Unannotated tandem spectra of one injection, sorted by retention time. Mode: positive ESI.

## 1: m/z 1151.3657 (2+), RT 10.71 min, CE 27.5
169.3232:8
182.9419:9
184.0736:100
485.6651:11
553.5082:13
599.5007:18
656.4842:12
723.4905:28
782.5725:42
783.5771:15
830.2205:15
947.3699:13
1514.6938:17
1951.0938:17

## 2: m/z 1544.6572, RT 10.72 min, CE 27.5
146.9822:100
184.0740:68
198.0893:10
468.2610:4
577.5211:28
578.5243:27
579.5285:12
599.5027:72
600.5062:80
601.5090:30
723.4953:34
724.4998:47
725.5029:24
782.5678:32
783.5721:47
784.5753:30

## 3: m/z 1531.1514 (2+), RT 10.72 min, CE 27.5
225.1430:10
431.5078:12
504.3448:21
546.4872:11
577.5223:25
591.7069:14
599.5012:59
600.5080:42
723.4948:70
724.4998:45
739.1246:12
760.5901:43
761.5908:17
782.5642:100
783.5678:71
938.2282:14
2755.2200:16
2925.2791:24

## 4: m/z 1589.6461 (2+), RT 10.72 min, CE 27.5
507.6842:6
577.5232:16
599.5032:53
600.5059:12
625.5176:21
626.5183:7
723.4942:56
724.5014:12
749.5120:16
782.5691:100
783.5745:25
808.5879:32
809.5872:14
867.6510:6
1224.3323:5
1303.5245:6
1494.7211:6
1542.1548:6

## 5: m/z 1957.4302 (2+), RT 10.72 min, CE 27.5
577.5214:14
578.5247:8
599.5027:53
600.5035:20
601.5090:4
723.4963:47
724.5007:23
774.5964:4
782.5688:100
783.5720:50
784.5781:10
1542.1729:5
1543.1323:7
1544.1354:5
3066.5701:5

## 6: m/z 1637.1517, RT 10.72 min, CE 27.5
146.9821:100
577.5158:21
578.5209:17
599.4985:70
600.5083:31
625.5161:58
626.5203:28
723.4968:38
724.5009:25
737.7529:15
749.5137:34
750.5183:23
782.5679:49
783.5705:33
808.5842:31
809.5926:20
847.0963:15
1320.8289:16

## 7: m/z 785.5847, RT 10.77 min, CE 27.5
86.0967:6
146.9822:6
184.0739:100
185.0775:10

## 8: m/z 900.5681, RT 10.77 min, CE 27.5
86.0966:27
91.9525:13
146.9822:46
341.3079:7
627.5358:7
649.5190:100
773.5107:27
832.5879:16

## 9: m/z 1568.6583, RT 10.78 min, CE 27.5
146.9823:100
184.0740:33
198.0894:10
467.2553:6
577.5211:33
578.5234:7
599.5025:79
600.5052:16
603.5337:15
625.5189:69
626.5211:6
649.5193:16
723.4971:44
724.5021:13
749.5153:27
782.5712:47
783.5701:11
808.5865:38

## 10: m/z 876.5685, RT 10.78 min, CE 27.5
66.9922:7
79.8871:6
86.0967:42
91.9498:25
146.9822:100
222.2839:7
410.3826:7
603.5362:30
625.5182:94
667.0067:8
677.7561:7
749.5059:34
808.5873:34

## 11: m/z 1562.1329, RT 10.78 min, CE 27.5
184.0740:100
573.1532:4
684.3783:5
1023.0750:5

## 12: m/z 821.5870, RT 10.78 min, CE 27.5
86.0967:9
91.9493:25
91.9554:7
184.0740:100
185.0771:7
460.4761:5
765.5031:4

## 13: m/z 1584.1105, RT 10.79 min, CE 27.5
146.9819:30
149.8736:5
168.9730:7
184.0739:100
185.0776:10
248.3850:7
255.5801:8
329.7322:8
374.9837:8
376.2270:9
417.6569:8
493.5565:9
551.3415:9
577.5194:15
599.5047:38
723.5052:16
782.5677:22

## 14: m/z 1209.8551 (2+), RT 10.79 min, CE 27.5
206.7225:32
415.2507:54
599.5040:61
723.4935:75
782.5738:100
808.5931:60
875.4949:60
1528.9807:68
1730.9629:61

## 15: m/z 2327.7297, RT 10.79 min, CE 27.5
174.4283:48
212.2365:57
221.4876:52
248.7445:58
369.8249:66
586.9772:77
649.5136:84
681.2155:79
1265.8606:100

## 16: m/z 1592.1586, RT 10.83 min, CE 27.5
146.9822:51
184.0735:7
198.0893:8
577.5215:21
599.5025:57
627.5403:7
649.5185:100
723.4964:32
773.5114:38
782.5693:32
832.5833:27

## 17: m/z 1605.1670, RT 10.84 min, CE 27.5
133.4474:5
146.9818:24
184.0740:100
205.4935:6
349.4419:7
408.3180:8
507.5119:9
507.5799:10
510.2602:9
599.5099:21
625.5135:16
649.5177:68
650.5215:17
773.5139:22
815.4961:11
832.5876:12

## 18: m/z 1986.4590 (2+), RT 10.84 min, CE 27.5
511.6659:11
599.5050:58
603.5389:12
625.5170:14
649.5201:79
650.5214:23
723.5005:49
724.5080:17
749.5162:15
773.5071:51
774.5164:19
782.5679:70
783.5794:15
808.5886:27
832.5839:100
833.5900:36
2313.0759:14

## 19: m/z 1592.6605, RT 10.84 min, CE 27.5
146.9822:54
184.0736:9
198.0892:7
341.3057:5
577.5214:18
599.5028:52
627.5411:8
649.5188:100
650.5233:9
723.4950:35
773.5129:37
782.5684:26
832.5856:28

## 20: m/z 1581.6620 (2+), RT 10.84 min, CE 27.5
232.2582:23
599.5061:59
649.5220:100
650.5282:39
782.5694:89
810.6088:34
811.6263:33
832.5873:72
840.0840:33
1516.7566:40

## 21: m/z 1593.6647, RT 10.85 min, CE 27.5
146.9822:94
184.0738:35
198.0894:18
577.5216:16
578.5244:18
599.5029:55
600.5061:50
649.5196:100
650.5222:78
651.5250:9
723.4972:38
724.5000:30
773.5147:35
774.5162:31
782.5646:29
783.5735:25
832.5844:21
833.5882:25

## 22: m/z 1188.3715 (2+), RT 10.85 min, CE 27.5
399.1042:20
577.5214:44
599.5044:100
600.5110:59
649.5213:65
650.5239:63
723.4978:54
724.5029:50
742.6238:19
773.5113:39
774.5168:33
782.5785:35
783.5753:54
832.5762:27
833.5919:30
930.2077:22
967.5824:22
1097.0417:22

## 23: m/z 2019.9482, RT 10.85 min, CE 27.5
146.9815:39
184.0740:82
198.0891:22
228.6061:12
299.7148:12
314.1981:15
356.3337:15
381.7928:15
441.4482:16
510.2520:18
541.5002:22
599.5009:28
625.5173:17
649.5193:100
650.5243:33
773.5098:31
832.5894:42
1065.7324:22

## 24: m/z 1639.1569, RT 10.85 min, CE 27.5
146.9821:42
150.2849:13
184.0737:100
228.0266:21
274.9208:20
303.8612:20
572.7062:25
649.5180:91
650.5195:38
672.5491:22
747.2183:25
773.5170:54
832.5933:36
1495.3296:28

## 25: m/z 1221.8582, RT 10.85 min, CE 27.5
91.9500:100
146.8124:16
146.9823:21
228.2398:19
456.8627:17
507.8101:17
1151.9038:24

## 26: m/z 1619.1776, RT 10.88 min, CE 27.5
146.9823:36
184.0739:100
198.0893:7
599.5039:6
625.5171:21
626.5194:9
649.5184:56
650.5214:39
651.5235:11
749.5054:9
750.5142:7
773.5099:18
774.5161:14
808.5840:9
809.5935:6
810.6041:5
832.5858:14
833.5898:13

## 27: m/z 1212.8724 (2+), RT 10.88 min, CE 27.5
341.3066:5
577.5211:8
599.5035:30
600.5095:7
627.5393:7
649.5189:100
650.5236:29
723.4935:19
773.5105:48
774.5142:16
782.5698:25
783.5752:7
832.5836:46
833.5895:14

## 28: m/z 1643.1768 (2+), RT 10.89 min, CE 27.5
341.3057:4
627.5367:8
649.5187:100
650.5218:52
773.5115:56
774.5149:34
832.5853:64
833.5884:43

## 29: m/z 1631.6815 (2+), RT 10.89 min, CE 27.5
341.3056:4
526.3293:8
625.5186:10
626.5242:5
627.5379:7
649.5186:100
650.5218:39
651.5275:5
749.5139:8
773.5114:58
774.5142:22
808.5859:10
809.5905:7
810.6023:22
811.6071:5
832.5850:69
833.5896:30
834.5980:5

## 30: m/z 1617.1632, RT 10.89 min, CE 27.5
146.9823:31
184.0728:7
198.0891:5
477.8009:5
553.8345:5
577.5184:8
599.5049:10
627.5454:7
649.5179:100
650.5239:11
721.9308:6
723.4954:9
773.5116:34
774.5140:9
782.5699:10
807.5708:6
832.5837:35
933.3740:6

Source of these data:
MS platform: Thermo Q Exactive Orbitrap
Study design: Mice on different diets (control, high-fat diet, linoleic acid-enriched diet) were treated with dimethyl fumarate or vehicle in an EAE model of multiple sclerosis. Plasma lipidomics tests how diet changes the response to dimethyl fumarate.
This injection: run type: pooled QC; chromatography: Reversed phase; Thermo Acclaim C30 (150 x 2.1mm,3um); material: Blood (plasma)
Data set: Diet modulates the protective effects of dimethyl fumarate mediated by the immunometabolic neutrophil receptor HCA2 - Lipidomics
